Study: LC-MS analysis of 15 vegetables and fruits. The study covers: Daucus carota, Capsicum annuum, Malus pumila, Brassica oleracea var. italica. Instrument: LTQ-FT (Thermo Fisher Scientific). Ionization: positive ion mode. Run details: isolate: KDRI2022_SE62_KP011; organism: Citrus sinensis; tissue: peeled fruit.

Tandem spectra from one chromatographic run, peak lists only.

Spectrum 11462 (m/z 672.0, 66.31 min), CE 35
productMz: [653.9,512.4,668.0,627.1,385.3,497.4,423.1,337.3,435.8,566.0,329.1,567.5,513.2,610.4,383.3,453.9,399.3,583.4,588.3,617.3,319.3,491.9]
intensity: [100,91,80,69,52,52,51,50,50,50,49,45,43,41,40,40,39,38,37,37,34,33]

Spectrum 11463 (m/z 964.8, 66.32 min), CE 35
productMz: [947.0,528.5,593.7,621.2,946.2,886.4,812.7]
intensity: [100,51,46,45,16,14,14]

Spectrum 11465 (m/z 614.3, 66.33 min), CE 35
productMz: [596.4,267.9,605.5,560.9,547.4,542.2,534.7,468.9,335.3,434.0,540.1,584.1,570.3,391.9,509.6,500.6,392.6,571.8,256.8,197.2,305.0,578.7]
intensity: [100,76,72,70,65,59,55,51,47,46,39,37,35,34,31,28,27,27,26,20,20,20]

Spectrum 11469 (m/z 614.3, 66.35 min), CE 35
productMz: [596.3,556.6,542.6,296.2,534.4,572.7,551.0,555.3,267.0,382.7,437.0,448.4,432.2,365.2,335.3,441.1,530.6,354.3,408.0,528.4,476.5,578.8]
intensity: [100,42,25,24,22,20,15,14,13,13,13,12,11,11,11,10,10,9,9,9,9,8]

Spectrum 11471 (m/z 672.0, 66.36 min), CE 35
productMz: [653.3,654.2,573.1,611.6,624.7,367.2,672.2,670.3,551.2,296.7,397.5,610.1,498.4,567.0,495.3,636.9,628.2,385.1,501.0,597.4,642.0,439.9]
intensity: [100,37,34,29,20,20,19,18,16,16,15,15,14,13,13,12,11,11,11,11,11,11]

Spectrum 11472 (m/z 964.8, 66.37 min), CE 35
productMz: [729.1,928.4,859.7,493.1]
intensity: [100,26,23,15]

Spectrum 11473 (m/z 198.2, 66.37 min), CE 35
productMz: [82.9,96.8,180.1,107.0,121.0,92.9,110.9,68.8,80.9,128.1,99.8,95.0,78.9,72.0,114.0,85.8,125.0,156.1,124.0,167.9,154.0,108.9]
intensity: [100,96,78,65,63,60,59,56,53,44,43,42,38,25,25,25,23,19,19,16,15,14]

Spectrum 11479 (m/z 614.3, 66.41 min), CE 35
productMz: [596.1,592.0,597.2,477.3,433.4,571.3,559.6,562.4,441.2,541.2,529.4,260.1,439.9,376.0,554.2,578.4,510.3,439.0,568.2,425.7,533.8,534.7]
intensity: [100,59,56,49,47,38,36,34,32,32,31,30,29,25,24,24,23,22,22,21,21,19]

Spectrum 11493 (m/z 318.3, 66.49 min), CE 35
productMz: [301.3,283.3,300.3,282.4,266.2,265.1]
intensity: [100,43,18,9,3,2]

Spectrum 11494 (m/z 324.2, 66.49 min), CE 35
productMz: [268.1,212.0,306.0]
intensity: [100,3,2]

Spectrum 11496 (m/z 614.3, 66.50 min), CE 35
productMz: [595.6,596.8,568.0,369.4,294.2,296.2,528.4,310.1,579.3,257.1,572.9,281.1,513.8,524.5,486.0,221.0,551.1,578.3,327.0,591.3,598.1,451.8]
intensity: [100,48,35,28,27,20,17,16,15,15,15,13,12,12,12,11,11,11,10,10,10,10]

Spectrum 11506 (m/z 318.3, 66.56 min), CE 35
productMz: [301.3,283.3,300.3,282.4,266.3,265.3]
intensity: [100,40,21,11,2,2]

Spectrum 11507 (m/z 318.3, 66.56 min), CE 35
productMz: [302.3,284.2,300.3,282.3,301.3,267.4,272.3]
intensity: [100,39,8,8,5,3,2]

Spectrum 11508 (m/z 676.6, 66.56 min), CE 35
productMz: [318.3,658.1,659.6,616.6,617.6,298.1,264.2,265.3,344.4,588.0,647.3,393.1,571.2,489.2,630.5]
intensity: [100,11,6,5,4,4,3,3,3,3,2,2,2,2,2]

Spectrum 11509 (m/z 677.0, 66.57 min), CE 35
productMz: [318.3,298.0,319.3,300.4,601.4,282.3,658.5,663.5,280.4,216.3,622.6,270.4]
intensity: [100,5,5,5,4,4,4,3,2,2,2,2]

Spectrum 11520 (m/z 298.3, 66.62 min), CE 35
productMz: [280.3,263.2]
intensity: [100,2]

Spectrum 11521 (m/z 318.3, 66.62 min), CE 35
productMz: [302.3,284.3,301.4,300.3,282.3,283.5,267.3]
intensity: [100,36,12,8,8,6,4]

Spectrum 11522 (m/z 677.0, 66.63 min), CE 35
productMz: [318.3,300.3,298.2,282.3,357.8,319.3]
intensity: [100,7,6,4,3,2]

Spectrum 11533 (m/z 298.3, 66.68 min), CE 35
productMz: [280.3]
intensity: [100]

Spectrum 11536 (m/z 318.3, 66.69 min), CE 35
productMz: [302.3,284.4,300.3,301.4,282.2,283.5,267.2]
intensity: [100,39,8,7,6,3,3]

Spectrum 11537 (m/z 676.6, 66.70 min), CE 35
productMz: [318.4,298.1,280.2,658.0,658.7,300.4,644.5]
intensity: [100,32,10,8,5,5,3]

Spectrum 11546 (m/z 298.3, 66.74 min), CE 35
productMz: [280.3]
intensity: [100]

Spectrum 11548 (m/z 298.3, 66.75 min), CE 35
productMz: [281.2,268.2]
intensity: [100,5]

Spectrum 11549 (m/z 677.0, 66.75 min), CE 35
productMz: [318.3,298.2,280.4,300.4,282.3,658.6,604.3,614.9,444.3,630.3,364.1,586.6,646.4,621.0,393.3,249.1,659.5,640.1]
intensity: [100,37,25,14,6,4,4,3,3,3,3,3,3,3,2,2,2,2]

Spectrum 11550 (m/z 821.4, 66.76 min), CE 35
productMz: [479.2,443.5,461.2,335.2,318.4,419.3,298.2,387.5,431.3,369.3,405.3,300.3,377.5,303.3,497.4,802.2,295.3,280.1,339.2,359.5,575.3,281.1]
intensity: [100,84,56,47,45,37,36,33,32,26,25,25,25,24,23,22,21,20,19,18,18,17]

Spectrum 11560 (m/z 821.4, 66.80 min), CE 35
productMz: [479.3,443.4,369.4,335.3,318.4,298.0,803.3,299.3,461.5,659.3,419.5,377.3,351.4,333.2,261.2,253.2,403.8,711.8,315.3,497.1,271.4,280.2]
intensity: [100,87,79,67,60,55,54,54,50,43,40,35,34,27,26,22,20,20,19,19,18,16]

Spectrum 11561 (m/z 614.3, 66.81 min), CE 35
productMz: [280.1,298.3,596.0,583.8,554.2,446.1,434.0,427.4,597.8,524.2,365.2,527.4,293.5,227.0,532.4,434.7,299.2,605.4,578.1,368.3,542.5,541.8]
intensity: [100,98,61,50,49,46,38,35,35,33,29,28,28,25,25,23,22,21,20,19,19,19]

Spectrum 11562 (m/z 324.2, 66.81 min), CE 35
productMz: [268.1,212.1]
intensity: [100,3]

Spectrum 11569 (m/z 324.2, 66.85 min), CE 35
productMz: [268.1,212.1,306.2]
intensity: [100,4,2]

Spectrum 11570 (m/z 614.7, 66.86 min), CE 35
productMz: [298.3,596.3,280.3,597.5,569.0,606.4,486.3,504.1,496.8,529.9,381.1,526.6,337.1,578.2,318.3,554.0,472.5,299.3,232.1,471.5,386.6,592.9]
intensity: [100,62,59,31,28,24,22,17,16,15,15,14,14,14,13,13,12,11,11,11,10,10]
